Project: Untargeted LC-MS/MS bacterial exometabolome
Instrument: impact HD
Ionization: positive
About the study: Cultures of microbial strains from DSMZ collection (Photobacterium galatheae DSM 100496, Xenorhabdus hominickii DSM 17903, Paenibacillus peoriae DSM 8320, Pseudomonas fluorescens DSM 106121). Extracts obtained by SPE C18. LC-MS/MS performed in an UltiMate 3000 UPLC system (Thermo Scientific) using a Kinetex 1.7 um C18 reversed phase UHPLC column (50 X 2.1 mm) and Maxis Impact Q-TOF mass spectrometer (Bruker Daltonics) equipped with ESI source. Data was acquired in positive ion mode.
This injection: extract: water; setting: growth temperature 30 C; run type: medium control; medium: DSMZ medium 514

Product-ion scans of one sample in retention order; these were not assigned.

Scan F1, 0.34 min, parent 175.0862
60.0023/6 70.0135/100 71.0172/6 72.0303/43 73.0360/6 84.0332/4 100.9644/4 112.0463/5 116.0305/18 118.0477/15 118.9791/24 120.9802/4 130.0602/40 130.9828/5 136.9931/18 152.9781/4 172.9894/4 175.0873/6

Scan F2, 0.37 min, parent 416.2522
86.0487/8 152.0228/5 172.0511/10 190.0643/7 208.0781/5 257.1498/4 258.1360/5 275.1627/24 276.1648/6 285.1487/30 286.1436/8 287.1433/5 303.1606/100 304.1627/27 305.1593/14 321.1730/34 322.1758/10 323.1720/5

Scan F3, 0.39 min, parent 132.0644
69.0199/5 73.0141/4 74.9807/3 84.0324/12 86.0490/100 87.0535/13

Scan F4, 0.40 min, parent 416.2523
70.0134/9 86.0489/9 127.0484/20 129.0635/9 152.0228/41 155.0480/15 172.0525/11 255.1258/7 275.1651/26 285.1483/35 286.1450/8 287.1460/7 303.1609/100 304.1624/24 305.1613/13 321.1731/34 322.1744/10 351.1544/7

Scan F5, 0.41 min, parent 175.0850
70.0134/100 72.0299/18 84.0338/5 86.0485/6 97.0328/4 98.0145/5 98.9328/10 110.9627/4 112.0452/5 116.0317/14 118.9846/4 130.0306/6 130.0589/23 130.9809/4 132.0081/6 136.9927/8 158.0602/6 175.0861/12

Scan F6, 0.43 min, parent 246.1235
72.0290/33 83.9965/12 84.0334/15 86.0127/10 86.0490/15 100.9643/40 118.0458/58 118.9791/100 119.9803/19 120.9773/15 129.0640/78 132.0277/26 136.9933/72 137.9936/11 138.9917/24 160.9968/14 175.0774/33 179.0112/20

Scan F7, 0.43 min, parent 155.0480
70.0135/63 71.0167/4 72.8870/6 78.9718/4 82.0170/52 83.0216/5 84.9924/6 90.9022/7 93.0017/4 98.0145/4 99.0477/7 100.8967/6 110.0308/7 114.0012/6 127.0490/39 132.9188/6 153.0301/4 155.0481/100

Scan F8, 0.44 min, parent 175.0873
70.0136/100 71.0154/8 72.0288/13 84.0342/20 90.9006/7 98.9974/9 116.0301/25 116.9456/6 119.9860/9 130.0291/14 130.0598/11 132.0067/8 132.9208/7 134.9579/8 136.9924/9 138.9957/6 150.9343/10 175.0878/15

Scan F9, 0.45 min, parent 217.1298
70.0134/18 72.0299/100 84.0334/13 86.0496/8 98.9312/27 116.0301/28 116.9457/13 118.0469/5 118.9777/9 130.0275/5 132.9214/11 134.9600/9 136.9938/10 150.9344/23 152.9739/6 155.0468/4 172.0078/4 174.0253/9

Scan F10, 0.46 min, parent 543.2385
70.0136/7 86.0132/6 127.0482/7 143.0462/8 155.0483/16 159.0435/7 171.0455/20 173.0611/5 187.0439/5 187.0791/100 188.0822/10 244.1076/35 268.1095/7 357.1650/94 358.1685/20 373.1617/6 415.1740/7 543.2390/10

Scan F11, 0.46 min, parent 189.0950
69.0187/7 84.0332/29 86.0125/5 86.0491/100 102.9580/4 103.9665/5 116.0245/4 118.9789/5 120.0397/7 120.9751/13 129.0644/11 130.0494/5 136.9920/17 138.9930/12 167.0474/5 176.0087/5

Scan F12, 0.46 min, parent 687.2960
127.0489/25 155.0488/23 226.0950/12 268.1102/11 300.1010/14 397.1634/14 454.1885/10 462.1763/30 463.1780/7 501.2267/12 525.2275/18 541.2271/10 559.2339/100 560.2379/28 561.2389/7 612.2624/9 616.2585/9 687.2984/62

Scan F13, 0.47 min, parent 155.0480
70.0137/60 72.8868/16 78.9716/9 82.0159/35 84.0349/7 84.9916/16 90.9021/25 97.0325/10 99.0467/7 107.0074/7 108.9151/12 110.0153/8 127.0483/51 128.0523/7 132.9212/13 150.9367/22 153.0306/6 155.0477/100

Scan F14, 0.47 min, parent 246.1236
72.0291/6 84.0328/5 86.0489/5 100.9642/9 103.0104/12 109.9812/6 118.0462/10 118.9792/23 120.0411/100 121.0442/10 129.0643/14 132.0273/4 136.9930/21 137.9949/4 138.9912/4 141.0666/9 166.0547/17 175.0771/4

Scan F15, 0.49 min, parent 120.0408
76.9888/5 77.9951/4 80.0026/2 91.0081/35 92.0115/5 93.0213/3 95.0036/12 96.0092/3 102.0036/7 103.0106/100 104.0132/11 105.0015/28 117.0180/3 118.0243/10 120.0398/16

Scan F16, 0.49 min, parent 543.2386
127.0480/12 143.0462/8 155.0487/18 159.0442/10 166.0551/7 171.0453/30 187.0792/100 188.0825/13 189.0589/17 199.0817/7 210.0251/10 227.0795/9 244.1068/37 268.1084/9 357.1655/83 358.1670/20 373.1612/12 543.2391/17

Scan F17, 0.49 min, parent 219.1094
72.0295/49 84.0337/13 86.0492/100 98.9310/53 116.9445/52 118.9780/43 130.0268/52 132.0062/52 132.0649/31 134.9601/24 136.9933/34 152.9723/26 157.0417/27 158.0276/42 173.0983/22 178.9931/17 181.9798/13 197.0055/14

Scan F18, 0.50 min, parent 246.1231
103.0108/10 107.0066/2 109.9819/2 113.0663/2 118.9790/3 120.0410/100 121.0447/9 131.0114/2 136.9929/4 141.0661/4 166.0550/13

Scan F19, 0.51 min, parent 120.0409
76.9887/17 80.9837/3 91.0083/57 92.0123/8 93.0125/6 94.0225/2 95.0044/11 102.0031/8 103.0108/100 104.0138/14 105.0025/21 117.0157/2 118.0248/15 120.0402/15

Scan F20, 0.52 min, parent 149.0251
76.9898/7 79.0044/16 83.9964/6 84.0334/16 91.0082/16 93.0247/3 95.0039/7 102.0129/6 103.0107/100 104.0134/7 105.0017/19 106.0054/3 107.0078/5 118.0223/3 120.0411/3

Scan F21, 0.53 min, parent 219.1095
72.0308/10 86.0491/100 98.9311/62 100.9635/11 116.9466/43 118.9789/21 130.0262/41 132.0063/41 132.0648/27 134.9600/20 136.9924/25 152.9727/15 157.0428/11 158.0264/45 163.9682/14 173.0981/9 178.9952/10 181.9791/10

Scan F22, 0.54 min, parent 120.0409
64.9872/3 76.9890/13 77.9927/4 80.9854/6 81.9890/3 91.0081/36 92.0073/3 93.0226/5 95.0042/11 96.0051/3 102.0020/4 103.0106/100 104.0147/14 105.0020/31 106.0078/5 117.0165/4 118.0245/13 120.0403/17

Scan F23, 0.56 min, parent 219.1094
84.0332/12 86.0490/63 98.9312/100 107.0066/13 116.9457/66 118.9780/25 130.0276/65 132.0074/52 132.0653/29 134.9595/47 136.9917/18 152.9736/24 157.0432/22 158.0266/47 163.9667/18 178.9905/20 181.9785/12 197.0067/15

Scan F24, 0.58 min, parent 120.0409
76.9890/21 77.9961/5 80.9836/6 91.0087/49 92.0128/4 93.0103/3 93.0253/8 95.0049/12 102.0034/10 103.0106/100 104.0142/16 105.0024/21 106.0104/3 118.0231/10 120.0400/11

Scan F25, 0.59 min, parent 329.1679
70.0136/15 86.0491/3 103.0107/4 120.0411/100 121.0442/6 127.0483/47 128.0513/3 129.0639/5 131.0118/4 149.0263/10 155.0483/32 156.0506/4 166.0549/48 167.0576/3 169.1019/10 173.0615/10 197.1030/2 272.1427/3

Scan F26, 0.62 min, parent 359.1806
86.0129/30 86.0494/17 143.0827/31 189.0589/100 190.0611/7

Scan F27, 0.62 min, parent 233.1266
74.0095/100 83.9962/20 84.0317/11 86.0493/83 98.9283/6 110.0290/20 120.0417/12 132.0645/34 132.9202/23 142.0879/12 148.9378/6 150.9342/42 158.0287/22 159.0599/7 169.1042/10 187.0584/12 187.1162/18 218.0575/7

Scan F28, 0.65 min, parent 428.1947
70.0130/14 102.0114/29 127.0485/22 141.0299/55 155.0491/17 159.0438/100 171.0819/20 175.0872/16 187.0428/52 189.0582/71 199.0815/17 244.0712/13 255.1258/25 272.1527/18 278.1299/31 312.1513/29 329.1789/65 364.1601/12

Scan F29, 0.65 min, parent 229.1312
70.0136/100 71.0173/10 83.9972/26 84.0329/21 86.0490/9 104.9907/4 110.0298/7 116.0295/6 125.0333/20 138.9936/6 149.0264/5 153.0688/9 156.0661/4 181.0683/89 182.0716/7 204.0466/5 209.0658/5 229.1328/6

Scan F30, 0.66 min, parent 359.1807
86.0128/32 86.0491/14 143.0825/28 189.0587/100 190.0619/7

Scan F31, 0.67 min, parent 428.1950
70.0133/16 83.9967/13 102.0116/36 127.0484/29 141.0305/57 155.0479/26 159.0441/100 171.0812/17 175.0878/17 187.0426/60 189.0584/75 227.0789/15 255.1245/32 272.1520/14 278.1295/47 312.1525/28 329.1795/72 330.1828/15

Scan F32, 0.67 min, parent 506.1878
86.0128/25 113.0300/15 129.0645/3 130.0109/3 143.0462/21 143.0822/4 148.0254/6 159.0444/2 161.0414/8 171.0457/36 172.0505/4 187.0441/5 189.0579/7 205.0548/20 206.0592/3 300.1037/5 318.1152/100 319.1174/15

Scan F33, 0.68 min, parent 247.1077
69.9777/10 84.0341/13 86.0133/22 86.0492/100 87.9925/40 97.9803/14 109.9818/31 113.0670/35 119.9791/16 120.9763/15 132.0638/43 138.9928/14 141.0663/71 142.0699/10 143.0823/14 156.0679/15 166.0547/29 201.0969/17

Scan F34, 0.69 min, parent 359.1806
86.0128/31 86.0492/13 143.0822/28 144.0862/2 189.0587/100 190.0619/8

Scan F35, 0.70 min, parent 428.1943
70.0134/16 102.0117/29 127.0480/20 141.0298/49 155.0474/26 159.0436/100 171.0820/18 175.0871/15 187.0426/58 189.0593/78 199.0822/15 227.0790/13 244.0710/17 255.1257/26 278.1301/40 284.1058/12 312.1506/21 329.1787/72

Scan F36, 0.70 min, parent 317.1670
84.0324/3 86.0491/61 87.0522/4 87.9926/2 104.9904/5 129.0644/5 141.0666/12 143.0823/100 144.0854/8 147.0409/11 149.0259/10 156.0691/23 157.0694/3 171.0820/12 183.0847/4 184.0674/4 201.0963/48 202.1002/5

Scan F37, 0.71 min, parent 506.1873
86.0126/28 86.0487/2 113.0298/18 129.0646/3 141.0295/2 143.0462/26 148.0257/6 161.0425/10 170.0139/3 171.0454/40 172.0469/3 187.0431/3 189.0579/8 205.0552/22 300.1033/4 318.1151/100 319.1178/17 320.1208/2

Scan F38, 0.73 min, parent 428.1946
70.0140/16 102.0115/48 127.0478/28 141.0296/63 143.0828/14 155.0469/19 159.0435/100 171.0828/21 175.0879/21 187.0425/53 189.0584/88 199.0809/22 227.0784/19 244.0719/14 255.1255/30 278.1316/45 312.1507/39 329.1793/72

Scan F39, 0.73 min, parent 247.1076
70.0137/7 73.9735/12 84.0334/14 86.0128/8 86.0493/100 87.9930/13 109.9810/16 110.0292/13 113.0661/21 119.9779/15 120.0384/9 132.0651/44 141.0658/43 143.0832/11 155.0848/8 156.0704/12 166.0563/12 201.0955/12

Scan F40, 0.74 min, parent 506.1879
86.0130/27 113.0297/16 130.0111/3 143.0461/22 144.0477/3 148.0253/6 159.0418/2 161.0415/9 170.0138/2 171.0462/32 172.0492/4 187.0430/4 189.0575/7 205.0559/19 272.1052/3 300.1037/4 318.1154/100 319.1189/12

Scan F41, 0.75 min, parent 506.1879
86.0125/42 86.0507/3 113.0299/21 129.0634/4 130.0113/4 143.0460/32 144.0503/3 148.0256/8 155.0489/2 161.0416/10 171.0455/42 172.0481/4 187.0426/5 189.0581/9 205.0559/25 300.1064/5 318.1147/100 319.1183/14

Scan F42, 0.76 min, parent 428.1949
70.0144/20 102.0112/27 127.0494/24 141.0302/55 155.0480/34 159.0434/100 169.0295/19 171.0831/19 187.0432/55 189.0585/75 199.0808/22 227.0802/19 255.1236/24 272.1520/20 278.1305/46 312.1527/28 318.1156/22 329.1789/80

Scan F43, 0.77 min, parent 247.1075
73.9733/11 84.0335/19 86.0155/9 86.0491/100 87.9928/25 109.9824/20 110.0294/17 113.0667/27 119.9817/13 120.0405/9 120.9773/12 122.0328/10 132.0648/54 136.9949/12 138.0540/11 138.9916/16 141.0664/33 201.0947/23

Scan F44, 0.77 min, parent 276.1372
84.0332/13 86.0489/75 87.0541/10 91.0091/23 98.9310/36 116.0303/19 116.9469/24 117.0276/16 119.0100/16 120.0409/29 132.0646/100 132.9200/15 134.9609/11 136.0397/74 143.0826/55 145.0249/13 150.9360/16 189.0951/35

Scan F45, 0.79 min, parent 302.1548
67.9967/4 72.0293/4 86.0126/25 86.0490/69 116.0292/14 120.0414/30 127.0124/10 132.0279/100 132.0644/13 133.0322/6 143.0826/79 144.0850/6 145.0251/7 155.0134/4 159.0798/23 166.0539/17 177.0727/5 223.0844/5

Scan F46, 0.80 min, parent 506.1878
86.0128/30 86.0497/9 113.0298/18 130.0116/5 143.0456/24 143.0819/6 148.0262/4 161.0429/9 171.0454/37 172.0479/4 187.0429/5 187.0786/4 189.0588/8 205.0564/18 300.1042/7 318.1150/100 319.1175/20 320.1199/5

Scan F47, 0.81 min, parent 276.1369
84.0324/24 86.0488/74 91.0072/15 98.9314/36 110.0295/14 116.0289/29 116.9455/14 117.0257/31 119.0096/17 120.0406/27 129.0650/13 132.0652/92 132.9215/16 134.9605/18 136.0384/100 143.0825/54 150.9364/25 189.0962/34

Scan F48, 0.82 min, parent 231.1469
67.9979/4 69.0186/14 70.0136/65 84.0328/9 86.0491/100 87.0517/12 98.9304/4 110.0273/4 116.0286/3 116.9525/2 118.9809/3 127.0481/3 130.0479/3 132.9190/7 148.9382/4 150.9353/7 166.9525/4 191.9444/5

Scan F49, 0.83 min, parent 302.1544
72.0303/7 86.0128/23 86.0491/81 87.0518/6 99.0115/7 116.0306/9 120.0404/23 127.0120/9 132.0280/100 132.0644/36 133.0306/5 143.0822/93 144.0845/8 145.0255/17 159.0805/20 166.0555/15 173.0248/6 189.0955/10

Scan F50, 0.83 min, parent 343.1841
70.0131/50 72.0295/12 84.0332/9 86.0493/12 104.9892/8 116.0305/54 127.0477/75 129.0635/12 143.0823/28 155.0475/38 169.1033/11 171.0826/8 173.0620/51 187.0793/28 215.1142/100 216.1201/14 244.1094/10 272.1433/13

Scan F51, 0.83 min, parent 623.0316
289.9272/4 331.9391/7 351.9465/5 353.9447/5 393.9601/18 413.9687/10 415.9641/13 455.9797/15 457.9763/5 475.9879/14 477.9843/34 540.0032/81 541.0061/8 558.0146/31 559.0181/4 623.0316/100

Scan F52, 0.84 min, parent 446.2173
70.0145/7 86.0124/41 86.0489/18 127.0473/5 129.0643/7 143.0468/37 143.0817/35 145.0265/6 155.0486/10 163.0384/8 171.0455/38 171.0829/7 189.0596/16 217.0944/5 258.0872/15 276.1010/100 277.1049/11 288.1013/16

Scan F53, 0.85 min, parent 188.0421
91.0080/22 115.0133/41 116.0193/8 117.0175/18 118.0248/100 119.0280/8 120.9774/3 138.9893/6 141.0212/3 142.0295/30 143.0374/85 144.0444/36 145.0494/3 146.0249/31 147.0275/4 155.0275/4 170.0287/7 188.0432/2

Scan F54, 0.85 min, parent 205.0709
91.0083/8 115.0133/20 117.0177/15 118.0250/100 119.0284/7 130.0271/24 132.0431/33 142.0294/27 143.0372/55 144.0451/48 145.0491/4 146.0250/99 147.0282/8 155.0264/3 159.0588/18 160.0432/3 170.0291/20 188.0418/14

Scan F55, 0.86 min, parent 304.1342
69.9777/6 86.0132/10 86.0491/100 99.0107/12 99.9945/7 116.0303/11 127.0113/20 127.9960/18 132.0275/55 132.0641/81 133.0671/8 143.0822/92 144.0857/6 145.0253/50 159.0798/17 173.0248/16 189.0953/18 240.1111/8

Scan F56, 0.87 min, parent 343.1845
70.0132/31 86.0503/12 104.9892/9 110.0296/9 116.0297/35 127.0483/47 129.0260/8 143.0824/30 155.0489/41 163.0435/8 169.1010/13 173.0619/43 187.0800/13 196.0313/7 215.1147/100 216.1159/9 255.1130/8 272.1425/26

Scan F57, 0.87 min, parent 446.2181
86.0130/33 86.0488/8 129.0644/4 143.0461/34 143.0825/29 145.0257/5 148.0258/4 155.0477/4 163.0396/11 171.0452/47 171.0826/5 172.0477/4 189.0594/7 258.0887/14 259.0907/3 276.1006/100 277.1039/12 288.1031/4

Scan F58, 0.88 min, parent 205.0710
91.0078/9 115.0133/22 117.0187/13 118.0249/100 119.0285/8 130.0274/21 132.0432/33 142.0296/25 143.0373/54 144.0451/46 145.0486/4 146.0251/96 147.0283/8 155.0266/4 159.0590/17 160.0436/3 170.0288/19 188.0423/15

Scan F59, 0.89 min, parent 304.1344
69.9771/8 73.9730/7 86.0491/100 87.9919/9 99.0111/14 99.9959/11 116.0297/10 127.0117/18 127.9958/23 132.0282/26 132.0644/84 143.0825/69 144.0849/6 145.0256/54 159.0803/13 173.0247/12 189.0966/17 240.1131/7

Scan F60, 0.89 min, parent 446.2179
86.0128/31 86.0493/13 130.0124/4 143.0460/34 143.0826/41 144.0865/4 145.0253/6 148.0252/9 163.0396/8 171.0459/47 171.0817/17 172.0483/4 187.0426/4 189.0588/6 205.0565/10 258.0885/14 276.1006/100 277.1042/10

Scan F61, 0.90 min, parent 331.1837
72.0297/36 83.9964/3 84.0341/3 86.0486/8 104.9901/7 116.0305/4 129.0642/100 130.0669/8 143.0452/2 143.0825/4 149.0255/31 150.0274/5 157.0641/15 158.0646/2 171.1197/3 175.0778/26 176.0819/3 187.0777/2

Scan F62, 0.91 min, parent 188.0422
91.0082/22 92.0129/2 115.0134/44 116.0199/7 117.0175/21 118.0250/100 119.0285/7 132.0426/2 138.9897/3 142.0292/28 143.0374/89 144.0443/32 145.0495/3 146.0256/33 147.0281/3 155.0253/5 170.0292/10 188.0430/2

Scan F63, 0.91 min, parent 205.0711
91.0082/7 115.0134/18 117.0179/14 118.0249/100 119.0282/7 130.0274/19 132.0433/32 142.0296/23 143.0373/54 144.0451/47 145.0491/4 146.0251/91 147.0279/8 155.0268/4 159.0588/16 160.0439/3 170.0290/18 188.0425/14

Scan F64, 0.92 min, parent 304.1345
69.9769/8 86.0129/8 86.0491/97 87.9925/9 99.0117/9 99.9951/13 116.0291/9 127.0115/27 127.9962/17 132.0287/28 132.0645/100 133.0676/10 143.0827/80 145.0258/63 159.0795/16 173.0258/10 189.0943/24 240.1125/10

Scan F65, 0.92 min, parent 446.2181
86.0127/30 86.0493/13 129.0285/6 130.0117/9 143.0461/26 143.0825/100 144.0863/9 148.0260/35 163.0393/8 170.0138/6 171.0457/35 171.0821/34 187.0426/9 189.0588/5 205.0555/39 258.0882/14 276.1007/90 277.1037/12

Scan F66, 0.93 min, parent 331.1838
72.0299/33 84.0331/4 86.0498/4 104.9906/12 129.0641/100 130.0681/5 149.0253/37 150.0294/4 157.0643/16 171.1201/3 175.0773/25 176.0804/3

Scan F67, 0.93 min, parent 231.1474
70.0130/29 72.0300/100 73.0319/6 83.9974/54 84.0312/9 85.0009/4 86.0495/75 98.9312/11 116.0288/17 118.0461/5 129.0644/5 132.0648/13 132.9222/10 138.0552/18 148.9379/10 150.9344/9 183.0866/16 229.0829/4

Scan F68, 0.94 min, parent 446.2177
86.0128/28 86.0490/17 129.0280/6 130.0122/10 143.0466/28 143.0824/100 144.0858/8 148.0260/31 163.0400/7 170.0137/6 171.0455/31 171.0821/36 187.0438/10 189.0583/5 205.0556/41 258.0881/13 276.1004/77 277.1039/11

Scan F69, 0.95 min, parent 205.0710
91.0081/8 115.0136/24 117.0184/16 118.0249/100 118.9795/5 119.0279/7 130.0272/23 132.0435/32 142.0297/26 143.0372/55 144.0449/47 145.0491/4 146.0253/99 147.0285/9 159.0588/17 160.0433/4 170.0293/20 188.0414/14

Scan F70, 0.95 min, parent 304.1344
69.9773/12 72.0293/7 73.9734/10 86.0125/10 86.0490/96 99.0110/13 99.9953/16 116.0296/17 127.0119/18 127.9960/20 132.0287/27 132.0641/100 133.0676/7 143.0823/77 145.0265/51 159.0810/28 173.0276/10 189.0954/19

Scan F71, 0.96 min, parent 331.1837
72.0292/35 84.0337/3 86.0492/8 102.0135/3 104.9912/15 110.0282/3 116.0301/4 127.0475/4 129.0643/100 130.0293/4 130.0672/7 149.0252/57 150.0292/5 157.0631/16 158.0657/3 159.0602/6 175.0776/23 187.0784/3

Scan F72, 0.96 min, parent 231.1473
69.0167/8 70.0132/18 72.0297/69 83.9963/100 84.0333/12 84.9986/9 86.0497/86 98.9315/6 100.0317/6 116.0313/27 117.0278/7 118.0472/11 130.9252/6 132.9213/17 138.0548/12 148.9431/8 150.9349/9 183.0837/12

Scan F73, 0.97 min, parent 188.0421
84.0343/4 91.0087/16 92.0114/2 115.0131/41 116.0180/6 117.0204/13 118.0251/100 119.0270/11 120.9761/7 138.9869/6 142.0286/29 143.0375/83 144.0444/23 145.0487/2 146.0246/28 147.0286/2 170.0279/7 180.9995/2

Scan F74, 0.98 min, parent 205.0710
91.0087/8 115.0134/23 117.0175/16 118.0247/98 118.9786/6 119.0289/9 130.0273/20 132.0426/38 136.9922/7 142.0291/25 143.0371/61 144.0451/48 146.0248/100 147.0275/9 155.0273/4 159.0585/17 170.0293/18 188.0428/14
